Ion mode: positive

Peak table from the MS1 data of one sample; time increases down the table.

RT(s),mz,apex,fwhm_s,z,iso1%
228,180.100,8.6e4,26,-,-
228,99.055,6.6e4,114,-,-
228,256.175,6.0e4,30,-,-
228,523.206,5.8e4,17,-,-
228,556.168,5.6e4,15,-,-
229,200.092,8.0e4,22,-,-
229,672.176,7.2e4,25,-,-
229,283.064,6.5e4,21,-,-
229,172.097,6.2e4,19,-,-
229,129.102,5.4e4,30,-,-
229,631.187,5.2e4,6,-,-
231,181.084,2.1e5,40,-,-
231,460.074,1.4e5,52,-,-
231,126.055,1.0e5,49,-,-
231,249.108,6.5e4,34,-,-
231,128.034,6.3e4,7,-,-
231,651.197,5.7e4,13,-,-
231,350.134,4.6e4,13,-,-
231,748.576,4.3e4,9,-,-
232,215.103,4.6e5,42,1,14
232,750.541,8.8e4,27,-,-
232,155.107,5.1e4,13,-,-
234,180.150,2.1e5,40,-,-
234,180.097,1.6e5,31,-,-
234,767.540,5.4e4,9,-,-
235,434.312,1.9e5,57,-,-
235,531.054,6.7e4,45,-,-
235,574.179,6.1e4,28,-,-
235,775.602,5.8e4,13,-,-
235,183.094,5.5e4,25,-,-
235,205.086,5.4e4,18,-,-
237,180.080,4.6e5,21,-,-
237,420.094,1.4e5,60,-,-
237,216.098,9.1e4,30,-,-
237,180.071,8.6e4,30,-,-
237,368.135,8.3e4,13,-,-
237,231.124,6.2e4,30,-,-
237,200.119,6.1e4,15,-,-
237,90.091,5.6e4,12,-,-
238,72.044,2.5e5,19,-,-
238,376.259,2.4e5,57,1,26
238,509.071,2.0e5,49,-,-
238,143.154,8.8e4,55,-,-
238,770.600,8.0e4,31,-,-
238,367.134,6.9e4,19,-,-
238,147.077,6.1e4,12,-,-
238,280.136,5.6e4,32,-,-
240,180.095,4.0e5,42,-,-
240,490.146,3.9e5,46,-,-
240,220.082,2.8e5,43,-,-
240,494.100,2.6e5,45,1,36
240,287.087,2.6e5,28,-,-
240,284.060,2.4e5,36,-,-
240,458.119,2.2e5,48,-,-
240,718.573,1.9e5,60,-,-
240,206.083,1.9e5,27,-,-
240,356.135,1.2e5,22,-,-
240,496.128,8.6e4,36,-,-
240,904.590,8.1e4,27,-,-
240,949.165,6.8e4,21,-,-
240,273.119,5.3e4,16,-,-
241,386.074,2.6e5,39,-,-
241,336.109,1.9e5,58,-,-
241,243.183,1.7e5,12,-,-
241,214.119,1.4e5,28,-,-
241,112.039,1.0e5,21,-,-
241,180.066,8.7e4,22,-,-
241,468.152,8.4e4,15,-,-
241,163.080,6.0e4,30,-,-
241,432.238,5.4e4,47,-,-
243,481.195,1.8e5,18,-,-
243,144.079,1.6e5,19,-,-
243,258.080,1.4e5,42,-,-
243,144.066,1.2e5,216,-,-
243,477.044,1.0e5,45,-,-
243,443.110,7.9e4,19,-,-
243,409.052,7.4e4,31,-,-
243,394.098,7.0e4,28,-,-
243,508.118,6.9e4,15,-,-
243,858.599,6.8e4,15,-,-
243,716.557,5.9e4,31,-,-
243,238.092,5.2e4,12,-,-
244,492.100,3.7e5,46,-,-
244,587.221,3.2e5,39,-,-
244,618.168,1.6e5,24,-,-
244,403.044,1.3e5,27,-,-
244,143.076,1.3e5,21,-,-
244,286.079,1.2e5,24,-,-
244,504.172,1.0e5,54,-,-
244,484.147,9.1e4,70,-,-
244,266.087,8.5e4,15,-,-
244,447.091,7.9e4,21,-,-
244,227.103,7.7e4,48,-,-
244,518.188,7.3e4,34,-,-
244,473.265,7.2e4,34,-,-
244,725.530,6.9e4,24,-,-
244,772.620,6.9e4,27,-,-
244,176.140,5.8e4,21,-,-
244,465.152,5.3e4,19,-,-
246,167.045,2.5e5,25,-,-
